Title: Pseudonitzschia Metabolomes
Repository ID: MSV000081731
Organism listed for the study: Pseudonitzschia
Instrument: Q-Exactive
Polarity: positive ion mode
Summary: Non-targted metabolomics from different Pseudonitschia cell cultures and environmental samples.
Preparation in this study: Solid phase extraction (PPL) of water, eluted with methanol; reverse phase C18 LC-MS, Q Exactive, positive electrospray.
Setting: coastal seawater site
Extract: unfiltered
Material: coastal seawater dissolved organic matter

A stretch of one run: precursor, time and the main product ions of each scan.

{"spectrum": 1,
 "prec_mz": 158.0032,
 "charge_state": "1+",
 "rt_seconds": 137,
 "peak_list": [[125.0024, 100], [106.9919, 50], [97.0076, 45], [78.9972, 11]]}

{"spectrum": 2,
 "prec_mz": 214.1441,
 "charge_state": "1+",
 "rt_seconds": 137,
 "peak_list": [[214.1441, 100], [208.9792, 7], [196.1335, 47], [186.1491, 16], [178.1229, 6], [168.1386, 12], [154.1229, 10], [142.0865, 5], [140.0707, 5], [136.1123, 17], [133.1013, 7], [128.0709, 8], [119.0857, 11], [86.0966, 33]]}

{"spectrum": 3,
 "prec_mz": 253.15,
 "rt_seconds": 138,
 "peak_list": [[253.1534, 100], [236.0920, 3], [235.1441, 3], [235.1104, 7], [224.9655, 9], [222.9611, 4], [208.0974, 2], [207.1134, 13], [178.9710, 2], [166.0866, 42], [162.0918, 3], [124.0758, 2], [120.0810, 39], [119.0856, 2]]}

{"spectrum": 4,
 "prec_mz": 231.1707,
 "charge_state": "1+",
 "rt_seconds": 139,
 "peak_list": [[231.1711, 17], [214.1442, 92], [196.1335, 37], [186.1491, 17], [168.1386, 12], [140.0709, 5], [132.1021, 3], [128.0708, 14], [114.0915, 4], [111.0442, 9], [104.1072, 5], [100.0758, 7], [87.0808, 5], [86.0966, 100]]}

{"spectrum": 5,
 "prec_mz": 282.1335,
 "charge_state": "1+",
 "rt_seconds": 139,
 "peak_list": [[282.1340, 100], [264.1195, 3], [240.1230, 6], [236.1286, 31], [224.0925, 13], [222.1127, 3], [218.1178, 3], [194.1180, 9], [191.1070, 7], [178.0866, 15], [160.0757, 3], [151.0756, 8], [149.0964, 10], [111.0809, 3]]}

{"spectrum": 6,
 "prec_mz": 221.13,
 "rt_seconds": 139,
 "peak_list": [[221.1291, 100], [203.1183, 50], [203.0813, 2], [198.0013, 15], [193.1345, 3], [188.0943, 2], [179.1070, 3], [175.1236, 22], [175.0890, 2], [174.9853, 33], [165.0550, 3], [161.0965, 3], [156.9747, 2], [146.0841, 8]]}

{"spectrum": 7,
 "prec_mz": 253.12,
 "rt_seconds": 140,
 "peak_list": [[253.1191, 40], [235.1446, 6], [235.1091, 15], [224.9657, 12], [222.9621, 6], [208.0973, 4], [207.1135, 26], [178.9715, 3], [166.0866, 100], [162.0917, 6], [149.0606, 4], [120.0810, 80]]}

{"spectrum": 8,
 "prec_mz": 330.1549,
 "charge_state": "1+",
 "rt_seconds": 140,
 "peak_list": [[330.1544, 39], [312.1438, 100], [294.1336, 61], [276.1230, 25], [266.1389, 82], [248.1285, 74], [230.1177, 13], [220.1336, 27], [203.1073, 11], [202.1230, 38], [200.0922, 19], [152.0708, 12], [148.0606, 22], [119.0858, 16]]}

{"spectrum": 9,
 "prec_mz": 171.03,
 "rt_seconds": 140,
 "peak_list": [[148.0187, 100], [130.0081, 57], [120.0238, 46], [102.0131, 3], [97.0078, 77], [78.9973, 9]]}

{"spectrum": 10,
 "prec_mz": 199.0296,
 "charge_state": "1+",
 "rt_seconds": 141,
 "peak_list": [[176.0137, 30], [158.0032, 45], [131.1180, 4], [125.0027, 100], [114.0915, 6], [106.9921, 40], [97.0078, 18], [78.9973, 4]]}

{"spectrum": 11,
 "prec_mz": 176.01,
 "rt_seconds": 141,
 "peak_list": [[176.0136, 16], [158.0031, 24], [148.0186, 4], [125.0026, 100], [106.9920, 39], [97.0077, 26], [78.9972, 5]]}

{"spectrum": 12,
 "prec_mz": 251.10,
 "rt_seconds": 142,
 "peak_list": [[251.1034, 3], [240.9719, 23], [222.9615, 100], [194.9664, 5], [178.9714, 28], [146.0603, 22], [88.0395, 5]]}

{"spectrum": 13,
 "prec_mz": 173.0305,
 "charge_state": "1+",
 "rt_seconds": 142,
 "peak_list": [[150.0145, 100], [132.0038, 19], [122.0194, 62], [99.0034, 11]]}

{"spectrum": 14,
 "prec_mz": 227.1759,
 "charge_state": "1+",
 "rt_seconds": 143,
 "peak_list": [[227.1760, 100], [209.1653, 24], [115.0756, 1], [114.0916, 13], [113.1075, 4], [100.1122, 3], [97.0650, 1], [96.0809, 20], [79.0546, 2]]}

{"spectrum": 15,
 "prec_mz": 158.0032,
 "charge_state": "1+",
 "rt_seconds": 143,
 "peak_list": [[125.0025, 100], [106.9919, 49], [97.0076, 46], [78.9972, 11]]}

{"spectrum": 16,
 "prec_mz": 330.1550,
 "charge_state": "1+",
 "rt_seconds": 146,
 "peak_list": [[330.1536, 44], [312.1441, 100], [294.1336, 49], [276.1233, 18], [266.1389, 78], [248.1284, 74], [230.1179, 17], [220.1339, 22], [203.1070, 9], [202.1230, 30], [200.0922, 16], [192.1023, 9], [152.0709, 11], [107.0858, 7]]}

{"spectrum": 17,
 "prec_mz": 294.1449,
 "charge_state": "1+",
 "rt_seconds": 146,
 "peak_list": [[277.1184, 35], [276.1346, 100], [259.1078, 4], [232.0976, 4], [231.1133, 45], [230.1297, 12], [186.0916, 8], [166.0867, 60], [129.0657, 3], [120.0810, 76], [101.0712, 7], [84.0447, 32], [83.0606, 48]]}

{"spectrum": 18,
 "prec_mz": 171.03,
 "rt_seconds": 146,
 "peak_list": [[148.0187, 100], [130.0081, 56], [126.0916, 6], [120.0238, 44], [102.0132, 3], [97.0078, 75], [78.9974, 9]]}

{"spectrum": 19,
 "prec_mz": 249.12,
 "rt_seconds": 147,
 "peak_list": [[231.1497, 100], [231.1163, 11], [214.1230, 8], [205.1343, 5], [203.1198, 7], [188.1441, 3], [186.1286, 3], [184.9692, 9], [127.0756, 32]]}

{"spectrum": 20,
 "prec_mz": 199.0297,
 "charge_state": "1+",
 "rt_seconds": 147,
 "peak_list": [[176.0137, 30], [158.0032, 45], [125.0027, 100], [106.9921, 40], [97.0077, 18], [78.9973, 3]]}

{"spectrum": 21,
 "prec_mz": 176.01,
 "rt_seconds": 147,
 "peak_list": [[176.0136, 15], [158.0031, 23], [148.0187, 4], [125.0026, 100], [106.9921, 39], [97.0077, 26], [78.9973, 5]]}

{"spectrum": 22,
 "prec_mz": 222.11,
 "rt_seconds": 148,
 "peak_list": [[222.1130, 89], [204.1023, 100], [176.1073, 70], [161.0838, 10], [148.0758, 4], [147.0681, 13]]}

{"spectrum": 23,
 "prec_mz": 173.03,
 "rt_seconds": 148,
 "peak_list": [[150.0144, 100], [132.0038, 19], [122.0194, 64], [99.0034, 11]]}

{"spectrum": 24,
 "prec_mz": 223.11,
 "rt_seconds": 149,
 "peak_list": [[223.1137, 4], [205.1341, 8], [205.1051, 3], [199.9969, 4], [196.9821, 5], [194.9664, 17], [178.9714, 100], [177.1015, 6], [176.9809, 5], [166.9715, 6], [166.0866, 20], [149.0237, 5], [120.0810, 35]]}

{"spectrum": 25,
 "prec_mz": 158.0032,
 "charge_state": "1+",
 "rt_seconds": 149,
 "peak_list": [[125.0024, 100], [106.9919, 49], [97.0076, 45], [78.9972, 11]]}

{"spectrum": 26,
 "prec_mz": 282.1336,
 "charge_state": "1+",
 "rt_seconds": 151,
 "peak_list": [[282.1344, 100], [264.1199, 8], [246.1328, 5], [240.1230, 6], [236.1285, 29], [224.0923, 11], [218.1179, 7], [194.1175, 9], [191.1067, 7], [178.0864, 15], [151.0758, 10], [149.0964, 14], [111.0807, 12], [93.0701, 5]]}

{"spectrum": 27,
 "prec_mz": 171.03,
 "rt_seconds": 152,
 "peak_list": [[148.0187, 100], [130.0081, 56], [120.0238, 43], [97.0078, 76], [78.9973, 9]]}

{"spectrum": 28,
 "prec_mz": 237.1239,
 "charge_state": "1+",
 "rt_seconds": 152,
 "peak_list": [[237.1244, 29], [219.1143, 9], [194.9664, 6], [191.1184, 10], [166.0867, 100], [149.0601, 3], [120.0810, 90]]}

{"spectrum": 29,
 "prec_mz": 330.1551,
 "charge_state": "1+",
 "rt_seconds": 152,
 "peak_list": [[312.1442, 71], [294.1336, 37], [266.1389, 55], [248.1284, 51], [214.1440, 26], [203.1189, 22], [202.1246, 20], [160.0621, 41], [148.0620, 31], [145.0859, 21], [135.0542, 39], [101.0600, 34], [100.0759, 100], [89.0598, 19]]}

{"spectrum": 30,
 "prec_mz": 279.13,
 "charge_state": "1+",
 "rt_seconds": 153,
 "peak_list": [[262.1063, 6], [261.1235, 33], [261.0869, 5], [247.1081, 100], [234.1136, 3], [233.1305, 11], [229.0979, 18], [219.1137, 5], [216.1029, 5], [203.1186, 3], [201.1020, 4], [194.9666, 4], [188.0942, 12], [149.0238, 5]]}

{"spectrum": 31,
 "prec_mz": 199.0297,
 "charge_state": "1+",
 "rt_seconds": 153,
 "peak_list": [[176.0137, 30], [158.0032, 45], [125.0027, 100], [106.9921, 41], [97.0078, 19], [78.9973, 3]]}

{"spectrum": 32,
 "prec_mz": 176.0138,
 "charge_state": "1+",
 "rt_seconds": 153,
 "peak_list": [[176.0136, 15], [158.0031, 23], [148.0186, 5], [125.0026, 100], [106.9920, 38], [97.0077, 26], [78.9973, 5]]}

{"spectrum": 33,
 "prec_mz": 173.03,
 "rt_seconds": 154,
 "peak_list": [[150.0144, 100], [132.0038, 20], [122.0194, 64], [99.0034, 11]]}

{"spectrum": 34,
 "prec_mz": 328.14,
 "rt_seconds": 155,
 "peak_list": [[328.1426, 58], [310.1290, 100], [310.0925, 22], [292.1186, 39], [264.1233, 40], [246.1129, 29], [219.1024, 31], [218.1184, 16], [201.0907, 32], [200.1073, 22], [177.0917, 15], [173.0965, 62], [159.0807, 25], [145.1017, 15]]}

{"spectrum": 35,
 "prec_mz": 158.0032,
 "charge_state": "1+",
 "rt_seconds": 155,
 "peak_list": [[125.0024, 100], [106.9919, 48], [97.0076, 45], [78.9972, 11]]}

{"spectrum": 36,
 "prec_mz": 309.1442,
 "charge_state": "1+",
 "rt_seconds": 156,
 "peak_list": [[309.1449, 100], [292.1182, 6], [291.1341, 32], [291.0965, 8], [286.0147, 6], [277.1188, 5], [273.1222, 6], [263.1399, 7], [263.1015, 5], [249.1244, 5], [247.1447, 5], [246.1136, 5], [143.0346, 5], [124.0762, 6]]}

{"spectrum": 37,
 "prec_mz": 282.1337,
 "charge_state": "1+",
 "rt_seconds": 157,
 "peak_list": [[282.1342, 100], [264.1218, 11], [240.1236, 6], [236.1290, 32], [224.0922, 9], [218.1177, 11], [209.1178, 6], [194.1178, 9], [191.1065, 7], [178.0865, 13], [151.0756, 7], [149.0964, 9], [111.0806, 22], [93.0701, 6]]}

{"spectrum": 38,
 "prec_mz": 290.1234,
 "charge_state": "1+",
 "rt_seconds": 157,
 "peak_list": [[267.0816, 8], [186.0763, 12], [168.0658, 17], [144.0658, 20], [138.0552, 100], [126.0551, 16], [98.0603, 7], [96.0446, 6], [84.0444, 3]]}

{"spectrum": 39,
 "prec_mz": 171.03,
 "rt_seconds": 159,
 "peak_list": [[148.0187, 100], [130.0081, 56], [120.0238, 42], [111.0442, 4], [97.0078, 74], [78.9973, 9]]}

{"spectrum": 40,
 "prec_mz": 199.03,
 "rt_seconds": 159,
 "peak_list": [[176.0136, 32], [158.0031, 45], [125.0027, 100], [106.9921, 39], [97.0077, 19], [78.9972, 3]]}

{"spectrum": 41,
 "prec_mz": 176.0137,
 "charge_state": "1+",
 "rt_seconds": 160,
 "peak_list": [[176.0136, 15], [158.0031, 23], [148.0186, 5], [125.0026, 100], [106.9920, 39], [97.0077, 26], [78.9973, 5]]}

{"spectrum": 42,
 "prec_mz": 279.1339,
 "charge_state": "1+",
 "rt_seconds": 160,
 "peak_list": [[279.1346, 100], [262.1436, 2], [262.1089, 2], [261.1235, 22], [261.0872, 5], [247.1081, 19], [243.1131, 2], [235.1443, 2], [233.1321, 3], [219.1137, 2], [217.1340, 7], [187.0869, 2], [163.0869, 35], [149.0238, 3]]}

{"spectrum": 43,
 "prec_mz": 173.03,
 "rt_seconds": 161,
 "peak_list": [[150.0144, 100], [132.0037, 20], [122.0194, 63], [99.0034, 11]]}

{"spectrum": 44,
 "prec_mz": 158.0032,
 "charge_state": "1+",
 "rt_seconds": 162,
 "peak_list": [[125.0024, 100], [106.9919, 49], [97.0076, 46], [78.9972, 10]]}

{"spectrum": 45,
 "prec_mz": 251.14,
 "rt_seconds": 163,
 "peak_list": [[251.1396, 20], [240.9720, 25], [233.1290, 8], [233.0927, 5], [222.9616, 100], [194.9665, 5], [178.9715, 31], [148.0188, 3]]}

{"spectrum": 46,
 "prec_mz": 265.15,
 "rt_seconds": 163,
 "peak_list": [[248.1062, 11], [248.0913, 8], [247.1446, 30], [247.1082, 100], [230.0969, 9], [229.1346, 6], [229.0980, 62], [223.9650, 6], [222.9608, 9], [221.1295, 22], [219.1133, 7], [194.1180, 6], [162.0919, 10], [86.0967, 9]]}

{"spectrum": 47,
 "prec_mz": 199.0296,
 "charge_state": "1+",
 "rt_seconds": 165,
 "peak_list": [[176.0136, 29], [158.0031, 44], [125.0026, 100], [106.9920, 39], [97.0077, 18], [78.9972, 3]]}

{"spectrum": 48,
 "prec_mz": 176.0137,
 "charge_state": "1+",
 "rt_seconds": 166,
 "peak_list": [[176.0136, 15], [158.0031, 23], [148.0186, 5], [125.0026, 100], [106.9920, 38], [97.0077, 26], [78.9972, 5]]}

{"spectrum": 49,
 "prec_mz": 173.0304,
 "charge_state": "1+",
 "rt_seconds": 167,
 "peak_list": [[150.0144, 100], [132.0037, 20], [122.0194, 63], [99.0033, 11]]}

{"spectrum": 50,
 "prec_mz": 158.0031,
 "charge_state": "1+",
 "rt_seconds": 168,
 "peak_list": [[125.0023, 100], [106.9918, 49], [97.0075, 47], [78.9971, 11]]}

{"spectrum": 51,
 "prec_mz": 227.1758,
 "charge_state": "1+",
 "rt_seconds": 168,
 "peak_list": [[227.1758, 36], [209.1651, 29], [100.1121, 100], [83.0857, 4]]}

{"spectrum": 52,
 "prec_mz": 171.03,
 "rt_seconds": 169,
 "peak_list": [[148.0186, 100], [130.0081, 54], [120.0237, 45], [97.0077, 74], [78.9973, 8]]}

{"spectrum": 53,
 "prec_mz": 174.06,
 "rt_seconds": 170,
 "peak_list": [[160.0810, 15], [151.0756, 13], [151.0182, 7], [150.0144, 5], [146.0602, 100], [128.0496, 4], [122.0194, 5]]}

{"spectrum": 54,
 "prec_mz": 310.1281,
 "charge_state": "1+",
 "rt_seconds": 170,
 "peak_list": [[310.1281, 100], [292.1171, 24], [264.1230, 29], [246.1125, 24], [228.1024, 11], [219.1019, 32], [218.1180, 11], [201.0912, 33], [200.1072, 21], [177.0912, 10], [173.0964, 82], [159.0807, 20], [147.0806, 11], [145.1014, 15]]}

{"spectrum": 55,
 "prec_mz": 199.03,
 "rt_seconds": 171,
 "peak_list": [[176.0136, 29], [158.0031, 44], [125.0026, 100], [106.9920, 40], [97.0077, 19], [78.9972, 3]]}

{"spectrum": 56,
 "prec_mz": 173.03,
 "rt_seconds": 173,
 "peak_list": [[150.0144, 100], [132.0037, 19], [122.0194, 64], [99.0034, 11]]}

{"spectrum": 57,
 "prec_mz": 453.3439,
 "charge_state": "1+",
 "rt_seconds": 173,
 "peak_list": [[227.1758, 100], [209.1652, 23], [100.1122, 36]]}

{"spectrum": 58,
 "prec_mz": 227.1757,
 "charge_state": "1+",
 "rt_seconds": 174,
 "peak_list": [[227.1758, 42], [209.1651, 31], [100.1122, 100], [83.0858, 4]]}

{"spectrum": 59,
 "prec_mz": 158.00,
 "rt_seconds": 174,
 "peak_list": [[125.0024, 100], [106.9918, 48], [97.0075, 45], [78.9971, 10]]}

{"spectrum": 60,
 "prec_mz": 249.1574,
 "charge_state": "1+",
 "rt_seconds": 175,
 "peak_list": [[249.1578, 100], [231.1132, 38], [216.0901, 3], [203.1194, 2], [188.0942, 2], [184.9693, 3]]}

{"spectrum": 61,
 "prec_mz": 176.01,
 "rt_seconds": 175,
 "peak_list": [[176.0136, 15], [158.0031, 23], [148.0186, 5], [125.0026, 100], [106.9920, 38], [97.0077, 25], [78.9972, 5]]}

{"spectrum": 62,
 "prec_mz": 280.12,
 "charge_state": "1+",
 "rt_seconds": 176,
 "peak_list": [[280.1181, 39], [262.1046, 6], [248.0920, 100], [230.0808, 3], [216.1022, 4], [202.0859, 5], [189.0785, 8], [174.0917, 4], [160.0756, 3]]}

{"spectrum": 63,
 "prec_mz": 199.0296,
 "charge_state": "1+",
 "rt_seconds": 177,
 "peak_list": [[176.0136, 31], [158.0031, 46], [125.0026, 100], [106.9920, 40], [97.0077, 18], [78.9973, 3]]}

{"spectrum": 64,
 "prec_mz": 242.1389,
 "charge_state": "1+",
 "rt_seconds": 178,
 "peak_list": [[224.1644, 4], [214.1442, 10], [114.0915, 100], [96.0809, 5]]}

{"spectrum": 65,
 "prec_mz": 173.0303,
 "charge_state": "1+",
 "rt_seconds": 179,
 "peak_list": [[150.0144, 100], [132.0037, 20], [122.0194, 63], [99.0034, 11]]}

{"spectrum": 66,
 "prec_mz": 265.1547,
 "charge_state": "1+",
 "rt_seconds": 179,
 "peak_list": [[265.1554, 100], [248.1075, 7], [247.1444, 30], [247.1083, 12], [233.1284, 4], [233.0928, 3], [229.1345, 13], [223.9655, 5], [222.9618, 3], [219.1497, 3], [206.1180, 4], [138.1026, 7], [120.0809, 52], [120.0578, 7]]}

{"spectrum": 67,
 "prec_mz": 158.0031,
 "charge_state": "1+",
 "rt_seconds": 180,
 "peak_list": [[125.0024, 100], [106.9918, 47], [97.0076, 46], [78.9971, 10]]}

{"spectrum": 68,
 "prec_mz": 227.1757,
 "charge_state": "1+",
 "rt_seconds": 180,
 "peak_list": [[227.1758, 43], [209.1651, 33], [100.1122, 100], [83.0857, 4]]}

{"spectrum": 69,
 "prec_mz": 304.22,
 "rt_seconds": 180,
 "peak_list": [[259.1653, 33], [242.1389, 26], [224.1286, 6], [214.1441, 4], [128.0707, 13], [114.0915, 100], [111.0442, 3]]}

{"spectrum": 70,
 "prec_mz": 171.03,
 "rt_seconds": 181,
 "peak_list": [[148.0186, 100], [130.0080, 58], [120.0237, 46], [111.0441, 4], [102.0130, 3], [97.0077, 78], [78.9973, 9]]}

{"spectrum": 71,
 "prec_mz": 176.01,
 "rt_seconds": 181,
 "peak_list": [[176.0135, 16], [158.0031, 23], [148.0186, 5], [125.0026, 100], [106.9920, 39], [97.0077, 26], [78.9972, 5]]}

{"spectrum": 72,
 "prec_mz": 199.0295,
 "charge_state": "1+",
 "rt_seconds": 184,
 "peak_list": [[176.0136, 30], [158.0031, 46], [125.0026, 100], [106.9920, 40], [97.0077, 18], [78.9973, 3]]}

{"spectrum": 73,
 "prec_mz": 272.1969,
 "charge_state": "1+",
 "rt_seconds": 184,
 "peak_list": [[272.1967, 22], [255.1706, 94], [237.1600, 3], [227.1760, 25], [209.1653, 5], [145.1337, 16], [128.1072, 100], [128.0708, 5], [111.0441, 3], [100.1123, 12], [100.0759, 5], [83.0858, 37]]}

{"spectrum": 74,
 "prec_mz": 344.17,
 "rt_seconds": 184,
 "peak_list": [[326.1600, 100], [308.1490, 21], [280.1545, 44], [276.1233, 9], [266.1382, 23], [262.1437, 29], [248.1280, 22], [246.1315, 9], [230.1183, 11], [220.1335, 14], [214.1076, 19], [202.1228, 37], [175.1119, 7], [166.0867, 7]]}

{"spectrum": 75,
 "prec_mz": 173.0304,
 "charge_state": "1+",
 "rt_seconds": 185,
 "peak_list": [[150.0144, 100], [132.0037, 20], [122.0194, 63], [99.0033, 11]]}

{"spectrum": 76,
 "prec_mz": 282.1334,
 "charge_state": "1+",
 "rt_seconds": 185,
 "peak_list": [[282.1341, 100], [264.1225, 22], [264.0842, 7], [236.1284, 21], [224.0921, 7], [222.9615, 7], [218.1176, 10], [191.1073, 7], [178.0863, 13], [151.0753, 7], [149.0966, 8], [133.1014, 7], [98.0601, 13], [80.0498, 32]]}

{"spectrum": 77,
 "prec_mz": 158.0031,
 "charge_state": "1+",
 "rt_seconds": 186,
 "peak_list": [[125.0024, 100], [106.9919, 47], [97.0076, 45], [78.9972, 10]]}

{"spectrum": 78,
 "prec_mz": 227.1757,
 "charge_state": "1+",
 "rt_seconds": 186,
 "peak_list": [[227.1758, 50], [209.1652, 33], [100.1122, 100], [83.0858, 4]]}

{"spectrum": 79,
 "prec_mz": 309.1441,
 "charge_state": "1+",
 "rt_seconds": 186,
 "peak_list": [[309.1443, 100], [291.1336, 39], [291.0969, 13], [265.1548, 65], [263.1384, 13], [248.1276, 13], [247.1445, 36], [230.1177, 24], [218.1180, 10], [202.1231, 14], [162.0914, 14], [160.0761, 14], [145.0500, 11], [127.0392, 27]]}

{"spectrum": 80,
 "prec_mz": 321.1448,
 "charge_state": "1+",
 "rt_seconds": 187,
 "peak_list": [[321.1447, 100], [303.1328, 25], [303.0952, 8], [289.1184, 42], [285.1220, 5], [275.1373, 8], [271.1070, 5], [261.1237, 59], [245.1288, 4], [243.1146, 13], [194.9674, 9], [157.1012, 5], [124.0760, 4], [99.0444, 5]]}

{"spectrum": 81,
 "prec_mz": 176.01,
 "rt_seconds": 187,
 "peak_list": [[176.0135, 16], [158.0030, 23], [148.0186, 5], [125.0026, 100], [106.9920, 38], [97.0077, 26], [78.9972, 5]]}

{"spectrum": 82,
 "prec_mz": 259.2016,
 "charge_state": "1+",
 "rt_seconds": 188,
 "peak_list": [[259.2017, 100], [227.1757, 9], [214.1440, 19], [210.1491, 4], [209.1651, 20], [196.1334, 9], [186.1491, 5], [168.1385, 4], [128.0707, 4], [117.1387, 6], [114.0914, 8], [111.0441, 7], [100.1121, 75], [86.0966, 11]]}

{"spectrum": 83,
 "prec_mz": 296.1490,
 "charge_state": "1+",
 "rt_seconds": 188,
 "peak_list": [[296.1495, 100], [250.1439, 31], [238.1076, 13], [223.1330, 5], [208.1335, 13], [192.1021, 9], [191.1067, 11], [178.0863, 5], [165.0913, 21], [149.0963, 22], [133.0649, 4], [132.0809, 5], [121.1014, 5], [105.0700, 6]]}

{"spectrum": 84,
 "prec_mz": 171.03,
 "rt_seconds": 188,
 "peak_list": [[148.0186, 100], [130.0080, 57], [120.0237, 43], [111.0441, 6], [102.0130, 3], [97.0077, 76], [78.9973, 9]]}

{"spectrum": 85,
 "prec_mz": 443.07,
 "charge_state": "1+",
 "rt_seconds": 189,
 "peak_list": [[443.0667, 35], [425.1081, 7], [317.1001, 4], [315.1543, 6], [245.1135, 100], [244.1058, 25], [230.0904, 5], [198.9617, 41], [186.1011, 8], [185.0925, 42]]}

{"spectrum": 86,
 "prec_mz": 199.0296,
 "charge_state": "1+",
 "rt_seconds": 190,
 "peak_list": [[176.0136, 30], [158.0031, 45], [125.0026, 100], [106.9920, 40], [97.0077, 17], [78.9972, 3]]}

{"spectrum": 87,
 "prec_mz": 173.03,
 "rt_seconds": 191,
 "peak_list": [[150.0143, 100], [132.0037, 20], [122.0193, 63], [99.0033, 10]]}

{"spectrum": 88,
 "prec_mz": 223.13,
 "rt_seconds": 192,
 "peak_list": [[223.1322, 32], [205.1218, 7], [199.9968, 9], [196.9820, 5], [194.9663, 17], [178.9714, 100], [177.1273, 4], [176.9809, 8], [166.9714, 7], [163.1120, 17], [149.0236, 6]]}

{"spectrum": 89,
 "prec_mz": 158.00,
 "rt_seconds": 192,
 "peak_list": [[125.0024, 100], [106.9918, 48], [97.0076, 47], [78.9971, 10]]}

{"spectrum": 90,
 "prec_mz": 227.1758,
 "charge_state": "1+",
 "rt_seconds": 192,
 "peak_list": [[227.1753, 50], [210.1125, 5], [209.1652, 31], [100.1122, 100], [96.0809, 8], [83.0858, 4]]}

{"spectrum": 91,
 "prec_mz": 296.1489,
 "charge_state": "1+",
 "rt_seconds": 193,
 "peak_list": [[296.1492, 100], [254.1389, 4], [250.1440, 29], [238.1077, 9], [208.1334, 10], [192.1021, 11], [191.1068, 9], [190.1228, 4], [178.0866, 4], [165.0912, 15], [160.0760, 5], [149.0964, 14], [132.0810, 5], [105.0700, 4]]}
